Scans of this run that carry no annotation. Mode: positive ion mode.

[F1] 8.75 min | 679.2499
184.047(0.082)|184.075(0.078)|193.200(0.079)|209.179(0.086)|262.133(0.111)|278.223(0.079)|292.196(0.075)|295.181(0.088)|307.235(0.079)|308.189(0.075)|309.146(0.092)|329.197(0.075)|337.094(0.140)|338.111(0.163)|339.106(0.114)|342.274(0.079)|365.139(1.000)|366.128(0.135)|397.271(0.104)|398.278(0.075)|676.518(0.111)|677.510(0.082)

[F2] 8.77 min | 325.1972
109.006(0.095)|250.250(0.056)|267.176(0.070)|277.341(0.086)|281.784(0.024)|306.289(0.048)|311.193(0.035)|325.197(1.000)

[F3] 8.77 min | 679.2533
109.061(0.121)|154.132(0.130)|206.101(0.109)|233.036(0.105)|237.155(0.114)|259.221(0.101)|263.172(0.146)|266.184(0.176)|275.277(0.107)|277.197(0.098)|279.122(0.112)|337.105(0.498)|338.091(0.107)|365.100(0.345)|365.138(1.000)|366.152(0.194)|369.232(0.125)|383.269(0.100)|397.202(0.123)|467.347(0.109)|659.489(0.105)|677.538(0.117)

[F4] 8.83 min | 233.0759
134.098(0.024)|187.965(0.073)|233.074(1.000)

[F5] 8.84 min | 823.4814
157.093(0.141)|175.116(0.212)|184.069(0.299)|217.146(0.153)|264.174(0.153)|282.198(0.143)|283.171(0.138)|312.292(0.163)|325.204(0.237)|337.092(0.165)|345.290(0.148)|399.320(0.153)|401.239(0.138)|505.360(0.143)|664.474(0.173)|788.669(0.148)|805.631(0.180)|821.487(0.365)|821.549(0.323)|821.605(0.225)|821.974(0.156)|823.478(1.000)

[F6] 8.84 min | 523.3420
139.144(0.524)|156.125(0.643)|161.105(0.476)|174.130(0.726)|185.077(0.524)|197.072(0.583)|211.143(0.512)|221.128(0.714)|233.223(0.643)|241.137(0.643)|261.105(0.571)|271.151(0.524)|289.219(0.666)|296.254(0.738)|378.271(0.571)|404.376(0.786)|463.392(1.000)|504.428(0.666)|506.382(0.476)|507.456(0.452)|521.409(0.881)|521.467(0.809)

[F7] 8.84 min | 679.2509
159.115(0.107)|256.146(0.083)|337.111(0.335)|338.104(0.164)|365.079(0.154)|365.134(1.000)|366.135(0.429)|367.131(0.083)|383.132(0.130)|396.378(0.094)|439.182(0.090)|459.298(0.076)|495.244(0.135)|496.282(0.085)|608.381(0.117)|663.430(0.173)|663.476(0.085)|675.520(0.109)|676.531(0.099)|676.575(0.086)|677.497(0.137)|677.553(0.151)

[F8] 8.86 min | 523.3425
93.065(0.263)|97.080(0.170)|107.084(0.177)|123.118(0.162)|141.160(0.141)|148.129(0.170)|177.123(0.191)|184.111(0.199)|189.115(0.217)|237.186(0.152)|244.188(0.155)|247.127(0.188)|284.215(0.155)|313.271(0.159)|340.256(0.166)|463.356(0.199)|464.379(0.173)|490.464(0.155)|506.368(0.155)|520.402(0.166)|520.447(0.271)|523.337(1.000)

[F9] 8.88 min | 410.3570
112.038(0.075)|172.132(1.000)|173.142(0.113)|183.139(0.101)|186.116(0.060)|191.134(0.111)|191.184(0.073)|192.177(0.075)|203.958(0.081)|219.166(0.146)|221.233(0.107)|222.197(0.077)|229.195(0.073)|253.187(0.092)|285.257(0.090)|295.200(0.139)|382.371(0.109)|392.364(0.062)|393.297(0.073)|408.343(0.068)|408.359(0.083)|410.357(0.398)

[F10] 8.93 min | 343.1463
105.036(0.049)|163.075(0.528)|164.077(0.147)|340.995(0.063)|341.264(0.073)|341.359(1.000)

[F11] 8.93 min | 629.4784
111.096(0.323)|157.099(0.383)|170.098(0.361)|177.122(0.519)|191.068(0.406)|205.191(0.338)|214.176(0.406)|268.275(0.368)|275.236(0.436)|299.206(0.481)|320.217(0.413)|347.267(0.376)|351.241(0.346)|365.210(0.391)|375.245(0.571)|411.368(1.000)|435.253(0.428)|588.481(0.398)|613.465(0.774)|626.530(0.361)|627.445(0.894)|627.489(0.473)

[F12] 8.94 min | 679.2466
163.060(0.094)|227.149(0.075)|231.043(0.072)|255.111(0.070)|264.146(0.068)|297.163(0.070)|337.101(0.517)|338.119(0.100)|365.068(0.082)|365.138(1.000)|366.137(0.126)|439.190(0.165)|495.258(0.201)|551.336(0.155)|607.400(0.117)|663.394(0.147)|663.472(0.247)|664.453(0.080)|676.455(0.081)|676.497(0.160)|677.474(0.080)|677.533(0.112)

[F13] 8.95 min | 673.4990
99.071(0.070)|123.064(0.068)|175.119(0.086)|195.130(0.092)|264.264(0.059)|267.133(0.058)|295.225(0.047)|297.279(0.048)|331.139(0.054)|335.202(0.092)|335.235(0.104)|345.243(0.053)|375.260(0.047)|391.251(0.092)|587.447(0.052)|652.593(0.057)|653.649(0.048)|670.640(0.056)|671.460(0.129)|671.494(0.165)|671.613(0.100)|673.497(1.000)

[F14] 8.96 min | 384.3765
95.080(0.351)|97.105(0.286)|107.089(0.195)|109.106(0.270)|111.080(0.265)|111.109(0.276)|114.085(0.292)|121.101(0.373)|123.118(0.330)|128.092(0.276)|135.096(0.222)|149.135(0.303)|184.147(0.254)|265.256(0.260)|267.269(0.249)|311.294(0.281)|324.367(0.195)|338.312(0.243)|349.332(0.400)|365.269(0.400)|366.374(1.000)|368.377(0.260)

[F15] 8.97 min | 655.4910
97.070(0.037)|109.096(0.034)|119.089(0.034)|225.215(0.041)|233.083(0.037)|261.219(0.035)|274.238(0.044)|299.210(0.054)|319.208(0.071)|319.240(0.043)|335.272(0.035)|337.055(0.052)|337.113(0.035)|337.276(0.049)|368.357(0.041)|377.287(0.035)|397.304(0.035)|415.344(0.035)|615.518(0.054)|636.629(0.044)|653.527(0.191)|655.491(1.000)

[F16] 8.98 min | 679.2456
81.032(0.091)|117.062(0.080)|132.095(0.086)|163.073(0.119)|282.208(0.089)|297.159(0.082)|337.102(0.563)|338.025(0.083)|350.166(0.082)|365.074(0.087)|365.129(1.000)|366.085(0.094)|366.136(0.234)|367.139(0.087)|523.271(0.087)|663.419(0.151)|664.445(0.118)|665.447(0.094)|675.415(0.090)|676.551(0.083)|677.505(0.188)|677.578(0.142)

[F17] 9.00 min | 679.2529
107.072(0.048)|127.051(0.049)|149.050(0.049)|184.070(0.062)|187.130(0.054)|203.178(0.057)|231.915(0.058)|240.157(0.073)|243.107(0.063)|246.195(0.064)|337.106(0.306)|365.052(0.098)|365.135(1.000)|366.100(0.064)|366.140(0.067)|401.180(0.052)|467.270(0.066)|551.327(0.072)|648.547(0.056)|663.444(0.051)|676.508(0.065)|677.544(0.104)

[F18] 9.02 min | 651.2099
83.062(0.064)|121.077(0.066)|125.099(0.048)|149.062(0.050)|165.132(0.048)|175.131(0.102)|185.151(0.064)|243.106(0.052)|251.232(0.076)|255.186(0.057)|271.249(0.071)|335.258(0.049)|337.102(1.000)|338.064(0.066)|338.111(0.240)|339.068(0.061)|365.133(0.061)|396.182(0.050)|411.347(0.059)|631.457(0.078)|649.443(0.056)|649.524(0.138)

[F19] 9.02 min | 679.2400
127.066(0.074)|194.125(0.095)|211.127(0.093)|238.143(0.101)|292.185(0.075)|293.169(0.080)|337.103(0.642)|338.104(0.093)|344.332(0.074)|365.078(0.140)|365.132(1.000)|366.142(0.290)|367.139(0.075)|375.277(0.071)|379.155(0.078)|576.409(0.080)|577.282(0.084)|639.972(0.074)|647.345(0.087)|676.513(0.195)|677.445(0.095)|677.536(0.217)

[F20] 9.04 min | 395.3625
80.949(0.151)|81.072(0.288)|95.090(0.244)|105.035(0.254)|109.100(0.197)|123.087(0.167)|123.120(0.224)|133.088(0.154)|145.089(0.264)|159.110(0.134)|183.092(0.144)|201.165(0.157)|202.167(0.167)|253.204(0.134)|261.114(0.157)|276.277(0.197)|289.295(0.134)|297.256(0.177)|312.275(0.137)|375.228(0.157)|393.288(0.244)|395.362(1.000)

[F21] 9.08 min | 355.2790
97.101(0.058)|121.104(0.064)|211.138(0.059)|261.202(0.044)|279.232(0.053)|296.227(0.083)|319.221(0.062)|350.016(0.023)|352.851(0.019)|353.192(0.089)|353.339(0.046)|353.673(0.014)|355.279(1.000)

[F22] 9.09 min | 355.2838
183.040(0.461)|194.085(0.461)|222.051(0.763)|252.219(0.566)|353.210(1.000)|353.240(0.750)

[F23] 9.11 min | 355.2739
186.187(1.000)|222.052(0.471)|322.155(0.588)|331.138(0.765)|337.277(0.471)|338.328(0.677)|353.259(0.603)

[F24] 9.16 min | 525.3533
100.109(0.127)|164.120(0.116)|169.981(0.046)|175.122(0.042)|177.124(0.116)|208.106(0.133)|215.174(0.092)|237.109(0.098)|241.127(0.103)|243.110(0.144)|244.125(0.123)|248.205(0.072)|325.310(0.072)|425.169(0.085)|505.431(0.085)|507.378(0.053)|508.536(0.123)|522.432(0.210)|523.344(0.053)|523.419(0.077)|525.351(1.000)

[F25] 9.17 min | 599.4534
162.970(0.048)|177.066(0.053)|181.035(0.048)|188.131(0.069)|212.121(0.055)|243.163(0.054)|275.156(0.045)|279.245(0.081)|297.233(0.055)|317.173(0.072)|319.214(0.102)|320.221(0.096)|321.219(0.051)|343.217(0.054)|411.297(0.092)|411.361(0.950)|412.354(0.284)|413.381(0.054)|582.448(0.068)|597.390(0.077)|597.435(0.174)|599.462(1.000)

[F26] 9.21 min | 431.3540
109.101(0.092)|137.137(0.088)|163.102(0.094)|165.056(0.096)|165.088(0.189)|167.072(0.187)|181.082(0.166)|187.108(0.099)|194.049(0.096)|208.113(0.088)|217.122(0.086)|221.100(0.111)|239.159(0.086)|275.186(0.088)|277.180(0.088)|291.286(0.136)|356.145(0.103)|414.287(0.086)|429.315(0.107)|429.347(0.113)|429.390(0.266)|431.353(1.000)

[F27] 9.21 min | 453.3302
137.094(0.177)|187.035(1.000)|188.054(0.115)|189.158(0.094)|231.204(0.097)|237.211(0.112)|266.290(0.126)|302.144(0.072)|339.223(0.119)|353.325(0.177)|437.344(0.166)|451.384(0.199)

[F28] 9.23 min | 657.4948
97.078(0.187)|117.090(0.128)|171.112(0.141)|181.076(0.143)|248.205(0.148)|263.258(0.128)|283.246(0.130)|337.295(0.153)|340.280(0.128)|365.071(0.182)|389.348(0.135)|399.252(0.128)|401.212(0.148)|401.237(0.153)|402.236(0.192)|429.419(0.128)|617.498(0.130)|655.309(0.138)|655.359(0.133)|655.465(0.199)|655.494(0.271)|657.491(1.000)

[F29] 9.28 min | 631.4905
97.102(0.272)|153.077(0.249)|186.014(0.207)|213.127(0.230)|255.242(0.197)|276.201(0.230)|279.217(0.221)|283.226(0.235)|287.169(0.211)|306.202(0.249)|317.172(0.235)|326.199(0.427)|337.231(0.235)|353.271(0.249)|355.290(0.254)|377.391(0.258)|411.335(0.197)|443.261(0.239)|615.492(1.000)|617.536(0.315)|629.454(0.742)|629.508(0.385)

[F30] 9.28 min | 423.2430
107.087(0.202)|138.136(0.155)|155.116(0.210)|180.984(1.000)|199.018(0.210)|205.194(0.187)|207.180(0.147)|237.042(0.302)|239.165(0.198)|293.113(0.357)|308.290(0.171)|311.101(0.274)|337.370(0.147)|349.178(0.500)|350.180(0.202)|365.132(0.151)|367.172(0.159)|368.159(0.254)|389.415(0.151)|403.355(0.274)|421.413(0.167)|423.239(0.710)

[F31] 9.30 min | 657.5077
97.107(0.039)|144.951(0.034)|173.133(0.032)|213.102(0.034)|224.168(0.035)|233.140(0.034)|237.176(0.029)|246.093(0.029)|273.091(0.037)|280.269(0.051)|301.207(0.037)|302.212(0.031)|320.226(0.036)|339.294(0.058)|375.237(0.061)|376.249(0.034)|638.587(0.033)|639.503(0.033)|655.362(0.034)|655.420(0.047)|655.478(0.139)|657.509(1.000)

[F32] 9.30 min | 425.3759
134.986(0.214)|147.127(0.181)|162.974(0.123)|180.989(1.000)|181.930(0.052)|182.987(0.152)|198.995(0.133)|205.203(0.168)|231.221(0.068)|237.053(0.252)|267.213(0.110)|293.101(0.110)|311.130(0.087)|338.315(0.201)|365.145(0.395)|366.157(0.207)|367.160(0.104)|423.256(0.172)|425.380(0.285)

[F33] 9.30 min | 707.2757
115.073(0.163)|151.142(0.177)|174.115(0.130)|175.129(0.127)|191.177(0.120)|231.149(0.127)|283.269(0.134)|308.222(0.185)|311.302(0.173)|325.069(0.130)|326.253(0.175)|327.235(0.149)|340.247(0.120)|349.269(0.137)|365.060(0.209)|365.136(1.000)|366.134(0.333)|389.247(0.120)|397.387(0.134)|407.295(0.122)|588.375(0.139)|705.539(0.149)

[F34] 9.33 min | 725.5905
98.059(0.049)|159.147(0.040)|181.119(0.044)|215.145(0.049)|237.025(0.066)|262.246(0.041)|307.262(0.075)|308.204(0.048)|337.037(0.051)|353.057(0.048)|353.267(0.043)|389.256(0.058)|432.350(0.051)|443.382(0.043)|657.465(0.041)|685.408(0.044)|722.455(0.044)|722.576(0.063)|723.453(0.068)|723.535(0.484)|723.577(0.741)|725.585(1.000)

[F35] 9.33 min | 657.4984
121.097(0.058)|233.163(0.067)|238.181(0.050)|308.264(0.050)|322.997(0.057)|325.176(0.078)|338.209(0.051)|341.128(0.057)|345.210(0.058)|375.253(0.091)|377.271(0.067)|403.214(0.056)|403.247(0.058)|455.311(0.051)|537.352(0.053)|604.448(0.050)|617.517(0.115)|619.486(0.062)|622.452(0.065)|655.388(0.074)|655.493(0.229)|657.507(1.000)

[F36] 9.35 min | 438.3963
111.124(0.233)|129.117(0.214)|154.120(0.245)|163.070(0.218)|164.081(0.268)|172.090(0.179)|172.133(1.000)|173.082(0.187)|269.226(0.109)|285.183(0.128)|338.346(0.140)|349.163(0.202)|363.394(0.183)|423.267(0.070)|435.376(0.117)

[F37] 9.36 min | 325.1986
149.070(0.158)|215.889(0.209)|233.872(0.106)|245.854(0.233)|267.107(0.106)|279.898(0.142)|307.263(0.094)|308.274(0.133)|325.194(1.000)

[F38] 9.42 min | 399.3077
97.095(0.104)|163.079(0.064)|163.156(0.084)|209.115(0.073)|254.180(0.097)|261.246(0.112)|317.194(0.119)|328.200(0.106)|337.046(0.053)|337.096(0.073)|338.339(0.101)|361.223(0.148)|364.289(0.062)|378.462(0.048)|397.206(0.086)|397.255(0.075)|397.346(0.165)|397.390(0.059)|399.312(1.000)

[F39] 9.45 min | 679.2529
171.114(0.043)|239.135(0.049)|283.239(0.053)|283.272(0.188)|337.100(0.253)|338.116(0.129)|339.111(0.045)|365.085(0.085)|365.135(1.000)|366.100(0.072)|366.139(0.208)|381.205(0.041)|391.267(0.044)|479.306(0.048)|676.396(0.053)|676.511(0.090)|676.583(0.072)|677.516(0.141)

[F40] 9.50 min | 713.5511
81.031(0.080)|117.097(0.073)|175.100(0.058)|193.146(0.073)|228.190(0.058)|249.180(0.058)|309.284(0.060)|349.250(0.059)|403.232(0.064)|426.335(0.060)|437.355(0.065)|447.280(0.089)|513.381(0.063)|542.828(0.072)|563.384(0.072)|573.485(0.102)|661.469(0.078)|676.610(0.066)|710.546(0.126)|710.604(0.122)|711.533(0.059)|713.557(1.000)

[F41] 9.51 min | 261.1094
251.903(0.051)|261.108(1.000)

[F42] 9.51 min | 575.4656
161.136(0.178)|177.080(0.171)|183.136(0.247)|183.186(0.205)|189.105(0.168)|195.145(0.202)|196.125(0.182)|205.134(0.202)|227.205(0.188)|233.084(0.171)|273.151(0.216)|281.232(0.223)|295.182(0.168)|311.259(0.212)|317.191(0.188)|319.225(0.353)|320.176(0.178)|337.109(0.750)|337.236(0.205)|366.065(0.195)|555.346(0.182)|575.471(1.000)

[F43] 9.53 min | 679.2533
236.207(0.043)|283.254(0.123)|337.109(0.459)|338.102(0.094)|357.306(0.040)|365.064(0.065)|365.132(1.000)|366.140(0.159)|379.245(0.048)|676.559(0.057)|676.607(0.104)|677.541(0.103)

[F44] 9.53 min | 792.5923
151.083(0.057)|175.129(0.043)|184.071(0.046)|193.127(0.045)|228.116(0.043)|229.099(0.045)|283.260(0.069)|309.231(0.059)|309.278(0.145)|310.296(0.078)|311.261(0.097)|439.240(0.047)|482.327(0.049)|603.370(0.047)|612.527(0.043)|789.563(0.048)|790.407(0.046)|790.481(0.091)|790.575(0.092)|790.606(0.089)|790.681(0.055)|792.597(1.000)

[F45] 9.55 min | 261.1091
139.068(0.079)|261.108(1.000)

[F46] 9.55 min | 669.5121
85.035(0.105)|165.067(0.094)|169.088(0.115)|227.209(0.089)|233.138(0.074)|257.253(0.110)|278.245(0.082)|315.246(0.118)|322.214(0.094)|325.196(0.117)|339.290(0.122)|354.232(0.080)|365.140(0.145)|389.218(0.141)|411.327(0.076)|414.304(0.074)|439.249(0.115)|455.317(0.074)|635.582(0.080)|652.570(0.080)|667.512(0.158)|669.514(1.000)

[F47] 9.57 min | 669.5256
106.033(0.047)|109.102(0.055)|183.075(0.062)|183.093(0.056)|196.105(0.058)|210.110(0.046)|227.187(0.055)|243.125(0.058)|254.249(0.057)|279.221(0.068)|303.273(0.050)|325.171(0.062)|325.201(0.055)|353.222(0.068)|360.028(0.045)|361.232(0.047)|365.117(0.053)|366.142(0.044)|383.211(0.058)|470.336(0.071)|611.004(0.056)|669.532(1.000)

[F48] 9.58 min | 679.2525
109.103(0.041)|283.269(0.093)|284.267(0.044)|337.109(0.438)|338.078(0.049)|338.114(0.143)|365.137(1.000)|366.132(0.219)|367.133(0.096)|676.550(0.046)|676.581(0.080)|677.548(0.083)|677.626(0.041)

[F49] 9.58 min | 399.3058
97.068(0.132)|173.130(0.083)|199.073(0.087)|203.945(0.029)|237.045(0.094)|290.293(0.116)|299.112(0.105)|321.131(0.080)|338.124(0.094)|381.355(0.098)|397.298(0.118)|397.361(0.138)|399.307(1.000)

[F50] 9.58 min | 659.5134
111.112(0.095)|113.128(0.087)|117.095(0.103)|127.077(0.108)|161.128(0.110)|195.141(0.166)|205.141(0.091)|245.143(0.130)|283.257(0.271)|284.279(0.103)|300.215(0.114)|308.049(0.103)|319.172(0.093)|321.225(0.120)|347.239(0.103)|375.225(0.087)|400.325(0.124)|623.260(0.097)|624.412(0.099)|657.255(0.091)|657.500(0.321)|659.520(1.000)

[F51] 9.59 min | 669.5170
99.082(0.588)|161.136(0.433)|183.118(0.546)|193.162(0.495)|195.120(0.433)|227.162(0.680)|241.193(0.505)|252.236(0.836)|261.123(0.443)|262.245(0.598)|289.244(0.526)|309.268(0.546)|325.196(0.979)|359.426(0.516)|365.140(1.000)|565.337(0.505)|607.345(0.474)|608.379(0.485)|630.374(0.433)|667.426(0.773)|667.485(0.877)|667.579(0.505)

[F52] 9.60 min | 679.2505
167.108(0.046)|177.157(0.043)|283.253(0.059)|320.232(0.050)|337.060(0.086)|337.106(0.583)|338.112(0.124)|365.006(0.047)|365.135(1.000)|366.082(0.041)|366.139(0.406)|367.126(0.058)|676.478(0.040)|676.552(0.067)|676.600(0.055)|677.557(0.087)|677.602(0.057)

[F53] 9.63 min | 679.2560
128.107(0.051)|131.088(0.066)|177.114(0.081)|278.154(0.053)|283.260(0.208)|284.237(0.082)|337.106(0.511)|338.104(0.064)|339.106(0.058)|351.245(0.052)|365.071(0.107)|365.137(1.000)|366.145(0.261)|367.147(0.054)|372.977(0.051)|410.311(0.056)|423.238(0.057)|423.356(0.053)|515.214(0.072)|561.368(0.063)|676.614(0.138)|677.495(0.069)

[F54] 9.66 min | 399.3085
163.060(0.031)|239.174(0.202)|338.098(0.185)|339.110(0.190)|339.769(0.039)|399.310(1.000)

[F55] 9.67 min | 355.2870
125.083(0.161)|353.310(0.070)|355.282(1.000)

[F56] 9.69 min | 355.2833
182.159(0.130)|262.237(0.119)|355.279(1.000)

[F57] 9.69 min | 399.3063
105.031(0.194)|165.126(0.211)|344.793(0.063)|397.285(0.141)|399.307(1.000)

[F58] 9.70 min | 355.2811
190.010(0.105)|207.118(0.132)|284.201(0.046)|289.159(0.151)|310.311(0.140)|311.977(0.140)|319.196(0.091)|338.317(0.159)|353.254(0.070)|355.282(1.000)

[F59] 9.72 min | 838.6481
105.963(0.083)|177.164(0.056)|259.054(0.067)|293.222(0.070)|309.209(0.074)|309.274(0.070)|311.292(0.074)|389.252(0.052)|410.429(0.059)|443.301(0.067)|500.314(0.073)|569.397(0.066)|612.420(0.059)|621.337(0.086)|644.593(0.052)|678.616(0.058)|711.996(0.055)|808.977(0.065)|821.605(0.055)|835.643(0.060)|837.092(0.063)|838.644(1.000)

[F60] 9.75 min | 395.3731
107.967(0.167)|111.100(0.275)|139.148(0.143)|159.099(0.099)|160.115(0.153)|177.153(0.119)|199.147(0.119)|256.177(0.112)|332.183(0.180)|337.042(0.150)|337.106(0.602)|349.188(0.201)|377.252(0.153)|379.280(0.156)|379.302(0.109)|393.218(0.129)|393.278(0.075)|395.376(1.000)

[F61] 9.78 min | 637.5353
131.086(0.044)|135.116(0.068)|175.093(0.058)|280.224(0.063)|309.276(0.047)|321.207(0.063)|323.191(0.091)|325.148(0.080)|325.198(0.159)|326.169(0.075)|337.062(0.049)|339.267(0.068)|339.288(0.061)|377.338(0.075)|546.358(0.041)|598.534(0.046)|614.061(0.044)|617.505(0.075)|634.483(0.061)|634.516(0.047)|635.490(0.073)|637.534(1.000)

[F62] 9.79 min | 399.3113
150.139(0.675)|337.113(1.000)|369.185(0.545)|372.268(0.337)|376.171(0.403)|397.282(0.896)|397.375(0.467)|397.419(0.519)

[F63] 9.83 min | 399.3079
95.085(0.061)|111.049(0.114)|155.132(0.136)|325.195(0.060)|332.995(0.055)|343.044(0.068)|352.263(0.090)|383.407(0.060)|385.034(0.085)|397.323(0.041)|397.359(0.118)|397.396(0.056)|399.306(1.000)

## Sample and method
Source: Homo sapiens
Acquired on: maXis
Method: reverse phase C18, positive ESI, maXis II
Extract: 80% methanol
Clinical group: deceased
Treatment: decomposition of donor body outdoors
Material: skin swab
Study: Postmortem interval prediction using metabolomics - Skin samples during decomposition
